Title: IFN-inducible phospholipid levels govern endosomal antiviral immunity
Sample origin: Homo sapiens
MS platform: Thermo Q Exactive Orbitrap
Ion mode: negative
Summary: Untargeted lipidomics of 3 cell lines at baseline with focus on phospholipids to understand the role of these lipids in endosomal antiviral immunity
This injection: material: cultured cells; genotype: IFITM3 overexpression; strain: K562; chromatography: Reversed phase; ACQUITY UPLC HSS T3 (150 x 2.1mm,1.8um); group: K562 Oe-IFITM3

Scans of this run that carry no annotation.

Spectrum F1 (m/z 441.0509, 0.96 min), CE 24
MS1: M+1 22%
<pre>
(78.958,136)
(96.968,1000)
(255.093,118)
(273.104,72)
(299.083,247)
(300.086,60)
(317.094,41)
(343.073,126)
(344.078,31)
</pre>

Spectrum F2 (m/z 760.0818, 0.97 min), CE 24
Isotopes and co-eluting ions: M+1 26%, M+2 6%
<pre>
(328.047,224)
(331.870,123)
(335.147,132)
(540.056,1000)
(541.057,273)
</pre>

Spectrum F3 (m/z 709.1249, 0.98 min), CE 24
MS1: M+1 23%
<pre>
(52.616,730)
(72.580,997)
(167.887,878)
(288.067,941)
(290.479,1000)
</pre>

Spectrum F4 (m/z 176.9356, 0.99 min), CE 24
<pre>
(78.958,1000)
(158.925,328)
(176.935,442)
</pre>

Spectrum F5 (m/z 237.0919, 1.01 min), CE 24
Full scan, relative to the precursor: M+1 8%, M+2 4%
<pre>
(59.012,6)
(79.956,26)
(106.979,6)
(237.092,1000)
</pre>

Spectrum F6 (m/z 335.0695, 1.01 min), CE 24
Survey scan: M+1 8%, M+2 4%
<pre>
(236.903,51)
(237.092,1000)
(238.095,98)
</pre>

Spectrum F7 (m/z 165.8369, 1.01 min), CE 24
<pre>
(59.012,20)
(75.007,72)
(78.958,85)
(81.045,14)
(121.029,44)
(129.018,20)
(147.029,14)
(163.840,451)
(164.082,18)
(165.837,1000)
</pre>

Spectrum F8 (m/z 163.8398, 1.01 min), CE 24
<pre>
(59.012,12)
(72.992,10)
(75.007,95)
(92.076,14)
(101.023,12)
(120.055,9)
(121.029,47)
(121.050,18)
(121.059,10)
(129.018,21)
(138.056,17)
(147.029,22)
(156.196,10)
(163.840,1000)
</pre>

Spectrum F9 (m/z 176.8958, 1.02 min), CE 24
<pre>
(78.958,1000)
(158.925,344)
</pre>

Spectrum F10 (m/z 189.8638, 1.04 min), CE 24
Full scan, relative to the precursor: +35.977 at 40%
<pre>
(78.958,883)
(85.028,236)
(87.007,287)
(88.039,93)
(92.927,139)
(111.008,926)
(126.100,136)
(128.034,106)
(128.871,123)
(132.029,1000)
(143.894,146)
(145.891,132)
(154.915,189)
(189.864,709)
</pre>

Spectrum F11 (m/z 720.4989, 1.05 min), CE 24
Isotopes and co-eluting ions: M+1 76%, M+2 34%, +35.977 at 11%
<pre>
(92.074,51)
(92.927,1000)
(94.924,710)
(96.921,84)
(150.886,131)
(152.883,117)
(208.845,55)
(210.843,101)
(212.839,37)
(266.805,133)
(268.802,172)
(270.798,111)
(326.759,35)
(490.685,43)
</pre>

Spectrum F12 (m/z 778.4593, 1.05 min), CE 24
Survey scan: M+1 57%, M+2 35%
<pre>
(92.073,41)
(92.927,1000)
(94.924,672)
(96.921,91)
(150.886,131)
(152.883,155)
(208.846,66)
(210.842,108)
(212.840,56)
(266.804,90)
(268.802,158)
(270.798,113)
(490.684,34)
</pre>

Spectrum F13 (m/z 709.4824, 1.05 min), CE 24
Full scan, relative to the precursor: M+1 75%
<pre>
(92.927,1000)
(94.924,625)
(96.921,107)
(116.972,56)
(150.885,126)
(152.884,113)
(208.845,92)
(210.843,90)
(212.839,70)
(266.805,277)
(268.802,229)
(270.798,174)
(272.796,61)
(324.764,61)
</pre>

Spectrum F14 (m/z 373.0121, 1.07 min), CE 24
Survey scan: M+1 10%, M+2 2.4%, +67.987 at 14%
<pre>
(59.012,135)
(92.927,46)
(127.000,1000)
(128.004,34)
(141.016,743)
(142.020,31)
(209.004,58)
</pre>

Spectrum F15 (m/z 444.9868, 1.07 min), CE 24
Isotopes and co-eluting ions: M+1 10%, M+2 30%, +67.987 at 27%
<pre>
(116.971,1000)
(141.016,116)
(198.975,88)
(280.979,37)
</pre>

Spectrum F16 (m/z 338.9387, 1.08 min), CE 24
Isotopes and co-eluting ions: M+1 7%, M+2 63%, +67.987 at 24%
<pre>
(92.927,1000)
(116.971,338)
</pre>

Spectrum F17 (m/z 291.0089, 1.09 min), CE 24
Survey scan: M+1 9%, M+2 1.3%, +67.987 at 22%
<pre>
(59.013,301)
(92.927,34)
(127.000,1000)
(128.004,34)
(141.016,476)
</pre>

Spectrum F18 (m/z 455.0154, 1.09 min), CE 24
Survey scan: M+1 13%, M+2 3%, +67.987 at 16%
<pre>
(59.012,134)
(127.000,1000)
(141.016,951)
(142.020,48)
(209.004,120)
(223.020,74)
(291.009,34)
</pre>

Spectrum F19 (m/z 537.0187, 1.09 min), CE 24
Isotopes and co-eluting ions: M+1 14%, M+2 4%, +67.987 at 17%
<pre>
(59.012,75)
(127.000,795)
(141.016,1000)
(142.020,42)
(209.004,172)
(223.020,159)
(291.008,127)
(305.024,64)
</pre>

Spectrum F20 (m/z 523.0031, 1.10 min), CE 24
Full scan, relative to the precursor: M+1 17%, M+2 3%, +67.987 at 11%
<pre>
(59.012,46)
(112.985,211)
(127.000,1000)
(128.004,33)
(141.016,509)
(194.989,66)
(209.004,185)
(223.020,65)
(276.992,77)
(291.008,121)
</pre>

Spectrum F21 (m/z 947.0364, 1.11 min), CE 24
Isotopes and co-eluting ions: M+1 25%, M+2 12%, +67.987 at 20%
<pre>
(116.971,112)
(127.000,352)
(141.016,1000)
(209.004,173)
(223.020,431)
(291.008,471)
(305.024,688)
(373.011,354)
(387.027,380)
(455.015,92)
(468.953,61)
(469.029,89)
(536.934,69)
(550.950,54)
</pre>

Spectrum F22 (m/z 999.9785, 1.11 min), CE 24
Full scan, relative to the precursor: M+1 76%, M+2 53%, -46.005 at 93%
<pre>
(116.971,342)
(118.968,185)
(127.001,249)
(141.016,1000)
(198.975,98)
(223.021,284)
(280.979,232)
(291.009,179)
(305.024,328)
(340.936,130)
(362.983,183)
(364.979,102)
(373.014,119)
(387.029,157)
</pre>

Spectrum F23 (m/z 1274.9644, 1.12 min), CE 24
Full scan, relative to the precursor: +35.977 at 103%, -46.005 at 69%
<pre>
(116.971,158)
(127.000,208)
(141.016,1000)
(209.005,71)
(223.020,298)
(280.980,88)
(291.008,221)
(305.024,553)
(362.982,136)
(373.011,175)
(387.028,355)
(455.014,138)
(469.029,189)
(551.034,78)
</pre>

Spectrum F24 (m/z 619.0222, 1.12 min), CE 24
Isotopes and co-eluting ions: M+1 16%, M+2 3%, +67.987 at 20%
<pre>
(59.012,72)
(127.000,677)
(141.016,1000)
(142.019,39)
(209.004,198)
(223.020,228)
(291.008,217)
(305.024,147)
(373.012,33)
</pre>

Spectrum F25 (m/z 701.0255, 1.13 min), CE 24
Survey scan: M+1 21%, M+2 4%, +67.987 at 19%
<pre>
(59.012,60)
(127.000,546)
(141.016,1000)
(142.020,38)
(209.004,244)
(223.020,301)
(291.008,325)
(305.024,316)
(373.011,99)
(387.026,52)
</pre>

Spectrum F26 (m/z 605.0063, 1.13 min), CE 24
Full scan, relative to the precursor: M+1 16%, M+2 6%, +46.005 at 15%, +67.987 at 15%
<pre>
(59.013,57)
(112.985,190)
(127.000,1000)
(128.004,31)
(141.016,611)
(194.988,83)
(209.004,255)
(223.020,131)
(276.992,121)
(291.008,231)
(305.024,56)
</pre>

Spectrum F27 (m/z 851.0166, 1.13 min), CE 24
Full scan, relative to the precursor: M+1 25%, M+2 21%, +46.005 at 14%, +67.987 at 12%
<pre>
(112.985,81)
(116.972,72)
(127.000,847)
(141.016,1000)
(194.989,81)
(209.004,418)
(223.020,383)
(276.993,252)
(291.008,849)
(305.024,464)
(358.996,139)
(373.011,427)
(387.027,198)
(455.014,76)
</pre>

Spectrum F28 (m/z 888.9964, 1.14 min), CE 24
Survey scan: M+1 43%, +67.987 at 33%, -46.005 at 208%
<pre>
(92.075,75)
(102.956,75)
(116.971,310)
(118.969,114)
(127.000,250)
(141.016,1000)
(223.020,318)
(280.979,199)
(291.008,137)
(305.024,348)
(328.986,117)
(362.982,106)
(387.028,212)
(410.990,133)
</pre>

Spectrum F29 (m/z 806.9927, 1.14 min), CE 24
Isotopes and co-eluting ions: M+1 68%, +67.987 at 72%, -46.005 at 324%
<pre>
(59.012,282)
(116.971,519)
(118.969,229)
(127.000,330)
(141.016,1000)
(223.020,247)
(280.980,247)
(282.976,133)
(305.024,327)
(314.970,190)
(328.986,168)
(362.984,153)
(396.973,168)
(410.989,217)
</pre>

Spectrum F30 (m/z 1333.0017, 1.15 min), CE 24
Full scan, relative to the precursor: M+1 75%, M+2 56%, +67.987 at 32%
<pre>
(127.000,251)
(141.016,1000)
(223.020,259)
(280.980,111)
(291.008,184)
(305.024,536)
(348.967,92)
(362.982,207)
(373.011,236)
(387.027,399)
(444.987,126)
(455.015,90)
(469.032,155)
(551.033,135)
</pre>

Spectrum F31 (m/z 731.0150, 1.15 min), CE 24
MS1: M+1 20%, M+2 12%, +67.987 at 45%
<pre>
(59.012,60)
(141.016,1000)
(142.019,44)
(223.020,338)
(305.024,380)
(386.946,35)
(387.027,88)
(468.946,32)
</pre>

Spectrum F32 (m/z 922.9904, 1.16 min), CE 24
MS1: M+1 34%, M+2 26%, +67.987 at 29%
<pre>
(116.971,781)
(127.000,354)
(141.016,1000)
(198.975,224)
(223.020,289)
(266.964,379)
(280.980,562)
(291.009,217)
(305.024,400)
(348.967,334)
(362.983,494)
(373.012,173)
(387.026,197)
(444.987,156)
</pre>

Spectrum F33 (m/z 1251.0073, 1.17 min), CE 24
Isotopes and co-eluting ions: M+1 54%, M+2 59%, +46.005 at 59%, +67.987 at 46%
<pre>
(92.073,191)
(116.972,133)
(127.000,352)
(141.016,1000)
(223.019,303)
(280.980,168)
(291.008,298)
(305.023,582)
(362.983,213)
(373.014,267)
(387.027,347)
(444.984,115)
(455.013,113)
(469.031,159)
</pre>

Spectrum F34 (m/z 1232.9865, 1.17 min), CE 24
<pre>
(92.075,152)
(118.968,77)
(127.000,268)
(141.016,1000)
(209.005,117)
(223.020,223)
(280.978,113)
(291.009,292)
(305.026,368)
(362.982,80)
(373.010,169)
(387.026,302)
(410.993,86)
(469.031,123)
</pre>

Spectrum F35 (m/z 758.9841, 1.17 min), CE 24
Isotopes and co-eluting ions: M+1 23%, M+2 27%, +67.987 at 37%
<pre>
(102.956,251)
(116.971,1000)
(127.000,211)
(141.016,375)
(184.959,59)
(198.975,240)
(209.004,82)
(223.020,95)
(266.963,412)
(280.980,487)
(291.008,75)
(305.024,95)
(348.967,189)
(362.982,190)
</pre>

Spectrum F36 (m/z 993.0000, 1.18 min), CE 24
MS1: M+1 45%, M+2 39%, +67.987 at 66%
<pre>
(92.073,141)
(116.972,154)
(118.969,91)
(127.000,314)
(141.016,1000)
(223.020,280)
(266.965,100)
(280.979,143)
(291.009,147)
(305.025,504)
(348.968,101)
(350.966,105)
(362.982,142)
(387.026,312)
</pre>

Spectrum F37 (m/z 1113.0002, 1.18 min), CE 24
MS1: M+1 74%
<pre>
(127.000,410)
(141.016,1000)
(209.005,149)
(223.020,372)
(291.008,430)
(305.024,729)
(373.011,344)
(387.027,456)
(388.031,98)
(455.015,173)
(469.031,183)
(550.950,125)
(618.932,104)
(632.953,86)
</pre>

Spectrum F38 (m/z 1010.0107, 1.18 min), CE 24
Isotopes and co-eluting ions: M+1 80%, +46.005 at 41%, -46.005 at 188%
<pre>
(116.971,222)
(127.000,475)
(141.016,1000)
(209.005,131)
(223.020,319)
(291.008,192)
(305.024,413)
(348.967,103)
(351.230,83)
(362.982,155)
(373.012,165)
(387.029,186)
(469.032,158)
(573.118,88)
</pre>

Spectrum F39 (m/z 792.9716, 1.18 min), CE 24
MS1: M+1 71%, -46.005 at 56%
<pre>
(59.013,234)
(116.971,427)
(118.968,209)
(127.000,486)
(141.016,1000)
(206.765,178)
(217.004,205)
(223.020,161)
(280.980,156)
(282.975,298)
(305.023,164)
(314.972,315)
(328.986,185)
(396.975,371)
</pre>

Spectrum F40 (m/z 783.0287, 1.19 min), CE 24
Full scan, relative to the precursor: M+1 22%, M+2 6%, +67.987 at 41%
<pre>
(59.012,59)
(127.000,494)
(141.016,1000)
(209.005,240)
(223.020,312)
(291.008,376)
(305.024,425)
(306.029,43)
(373.012,195)
(386.946,53)
(387.027,154)
(454.932,75)
(468.948,47)
(536.934,58)
</pre>

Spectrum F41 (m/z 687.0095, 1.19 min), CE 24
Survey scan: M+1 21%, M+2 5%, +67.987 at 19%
<pre>
(59.012,53)
(112.985,130)
(127.000,1000)
(141.016,729)
(194.988,86)
(209.004,418)
(223.020,175)
(276.993,190)
(291.008,432)
(305.024,128)
(358.996,58)
(372.929,74)
(373.010,111)
(454.933,49)
</pre>

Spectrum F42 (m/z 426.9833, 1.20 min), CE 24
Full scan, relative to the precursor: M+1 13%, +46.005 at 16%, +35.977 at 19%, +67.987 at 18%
<pre>
(59.013,151)
(92.072,33)
(92.077,32)
(112.985,719)
(127.000,903)
(141.016,1000)
(142.020,38)
(194.988,98)
(209.004,66)
(223.021,71)
(246.982,41)
(260.893,86)
(276.991,31)
(324.885,41)
</pre>

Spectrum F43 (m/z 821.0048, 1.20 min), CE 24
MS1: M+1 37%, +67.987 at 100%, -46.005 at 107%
<pre>
(80.087,100)
(93.027,111)
(127.000,211)
(141.016,331)
(246.982,182)
(269.827,112)
(328.985,1000)
(369.344,108)
(410.988,737)
(492.993,174)
(494.171,128)
(651.389,123)
</pre>

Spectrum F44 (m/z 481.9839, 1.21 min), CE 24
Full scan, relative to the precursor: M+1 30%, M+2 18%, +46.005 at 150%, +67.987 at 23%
<pre>
(59.012,235)
(74.952,104)
(112.985,345)
(127.000,853)
(141.016,1000)
(209.003,133)
(232.965,184)
(234.976,557)
(235.974,790)
(236.973,323)
(300.840,128)
(315.792,129)
(362.225,140)
</pre>

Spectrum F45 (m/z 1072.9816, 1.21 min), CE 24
<pre>
(92.072,1000)
(92.077,999)
(127.000,425)
(161.162,458)
(598.778,510)
(856.589,639)
(930.592,495)
(963.930,507)
</pre>

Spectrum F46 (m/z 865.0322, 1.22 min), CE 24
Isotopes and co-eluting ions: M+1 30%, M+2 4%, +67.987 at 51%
<pre>
(127.000,414)
(141.016,1000)
(209.004,314)
(223.020,456)
(291.009,459)
(305.024,596)
(372.933,101)
(373.011,359)
(387.029,245)
(425.396,101)
(454.930,161)
(468.943,132)
(536.935,261)
(550.948,109)
</pre>

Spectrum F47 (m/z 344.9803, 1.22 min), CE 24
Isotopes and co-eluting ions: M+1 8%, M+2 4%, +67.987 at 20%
<pre>
(59.012,185)
(99.005,48)
(112.985,729)
(127.000,685)
(128.004,34)
(141.016,1000)
(142.020,48)
(178.906,31)
(181.009,37)
(194.989,45)
(260.892,248)
(324.884,35)
</pre>

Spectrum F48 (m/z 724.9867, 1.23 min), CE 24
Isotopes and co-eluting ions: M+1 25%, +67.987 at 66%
<pre>
(314.970,769)
(328.985,1000)
(396.974,599)
(410.988,454)
</pre>

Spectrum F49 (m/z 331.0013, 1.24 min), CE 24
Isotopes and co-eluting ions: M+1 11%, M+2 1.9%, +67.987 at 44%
<pre>
(59.012,130)
(61.905,34)
(79.913,39)
(112.985,188)
(127.000,1000)
(141.016,427)
(246.982,72)
(260.893,219)
</pre>

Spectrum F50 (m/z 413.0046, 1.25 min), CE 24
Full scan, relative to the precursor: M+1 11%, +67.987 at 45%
<pre>
(59.013,94)
(62.035,79)
(92.076,121)
(112.984,268)
(127.000,1000)
(141.016,529)
(208.870,80)
(232.965,92)
(246.981,295)
(260.894,185)
(300.990,82)
(328.882,90)
(347.035,82)
(407.717,76)
</pre>

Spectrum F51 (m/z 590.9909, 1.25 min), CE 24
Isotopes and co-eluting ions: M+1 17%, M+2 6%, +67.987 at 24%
<pre>
(60.964,195)
(92.072,341)
(92.077,267)
(112.984,549)
(127.000,1000)
(141.016,538)
(143.913,248)
(246.980,284)
(358.911,437)
(440.917,312)
</pre>

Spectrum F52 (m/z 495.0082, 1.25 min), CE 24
<pre>
(59.012,161)
(92.075,179)
(112.985,504)
(127.000,1000)
(141.016,520)
(226.201,188)
(228.237,162)
(246.981,294)
(255.020,166)
(330.998,202)
</pre>

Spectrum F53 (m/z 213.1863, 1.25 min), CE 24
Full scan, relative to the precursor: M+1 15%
<pre>
(59.012,142)
(76.969,49)
(78.958,312)
(130.086,95)
(168.920,181)
(169.918,135)
(213.186,1000)
</pre>

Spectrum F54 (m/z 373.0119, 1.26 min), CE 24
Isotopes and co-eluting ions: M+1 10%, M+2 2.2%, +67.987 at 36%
<pre>
(59.012,148)
(127.000,1000)
(128.004,34)
(141.016,709)
(209.004,48)
(223.020,30)
</pre>

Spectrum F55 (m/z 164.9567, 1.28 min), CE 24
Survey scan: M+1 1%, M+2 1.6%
<pre>
(78.958,185)
(96.968,1000)
</pre>

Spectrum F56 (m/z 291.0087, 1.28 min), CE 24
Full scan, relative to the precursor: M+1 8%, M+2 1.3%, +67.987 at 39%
<pre>
(59.013,307)
(127.000,1000)
(128.003,80)
(141.016,456)
</pre>

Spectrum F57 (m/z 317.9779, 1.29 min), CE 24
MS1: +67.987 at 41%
<pre>
(56.899,137)
(59.012,1000)
(88.106,180)
(112.985,301)
(127.000,755)
(141.016,240)
(208.803,170)
(234.976,365)
(235.974,933)
(236.973,184)
(270.976,171)
(290.068,203)
(300.838,190)
</pre>

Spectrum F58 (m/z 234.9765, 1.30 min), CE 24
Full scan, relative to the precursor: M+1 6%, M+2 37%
<pre>
(59.013,1000)
(191.983,72)
(207.952,41)
(234.976,31)
</pre>

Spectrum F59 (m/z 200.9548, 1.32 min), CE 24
<pre>
(59.013,1000)
(78.958,741)
(155.902,50)
(157.035,81)
(158.893,80)
(159.893,124)
(199.134,95)
(199.170,440)
(200.955,61)
</pre>

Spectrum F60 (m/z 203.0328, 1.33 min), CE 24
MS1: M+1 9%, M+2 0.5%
<pre>
(59.013,128)
(121.029,1000)
(122.032,92)
(135.044,92)
(174.992,63)
</pre>
